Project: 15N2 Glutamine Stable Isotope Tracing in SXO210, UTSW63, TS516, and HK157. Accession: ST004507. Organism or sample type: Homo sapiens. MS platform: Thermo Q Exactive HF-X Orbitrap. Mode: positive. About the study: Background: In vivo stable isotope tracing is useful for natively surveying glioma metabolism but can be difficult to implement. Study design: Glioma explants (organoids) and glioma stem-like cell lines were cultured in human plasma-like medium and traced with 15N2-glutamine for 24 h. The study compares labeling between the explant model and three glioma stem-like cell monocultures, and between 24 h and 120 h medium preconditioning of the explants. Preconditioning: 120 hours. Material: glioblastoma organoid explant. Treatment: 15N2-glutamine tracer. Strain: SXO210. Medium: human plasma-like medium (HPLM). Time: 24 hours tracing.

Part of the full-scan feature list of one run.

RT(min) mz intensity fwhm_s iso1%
2.21 176.127 2.7e5 7 -
2.21 519.323 2.5e5 10 -
2.21 504.342 2.3e5 14 -
2.23 495.325 1.1e6 15 -
2.23 180.174 9.4e5 8 -
2.23 266.172 9.4e5 11 -
2.23 441.330 6.6e5 17 -
2.23 534.294 5.6e5 16 -
2.23 163.148 3.9e5 10 -
2.23 707.425 3.4e5 13 -
2.23 209.153 2.6e5 14 -
2.23 530.322 1.9e5 6 -
2.25 208.169 6.4e5 9 -
2.25 262.200 3.8e5 17 -
2.25 464.335 3.8e5 13 -
2.25 478.328 2.8e5 12 -
2.25 282.146 2.6e5 5 -
2.25 302.287 2.5e5 9 -
2.27 518.320 8.6e5 22 -
2.27 586.465 4.6e5 14 29
2.27 526.291 4.1e5 14 -
2.27 246.205 4.0e5 9 -
2.27 510.390 3.8e5 20 -
2.27 174.112 3.0e5 8 -
2.27 181.158 2.7e5 8 -
2.27 368.279 2.7e5 9 -
2.27 496.544 2.2e5 9 -
2.29 466.350 1.1e6 13 28
2.29 542.439 1.0e6 11 -
2.29 440.335 8.6e5 9 -
2.29 190.143 8.2e5 10 -
2.29 482.358 8.1e5 11 -
2.29 131.117 7.4e5 10 -
2.29 453.341 6.7e5 11 -
2.29 266.138 6.3e5 8 -
2.29 159.112 5.9e5 12 -
2.29 192.122 5.7e5 12 -
2.29 483.362 4.2e5 6 -
2.29 438.320 3.6e5 9 -
2.29 535.297 2.6e5 8 -
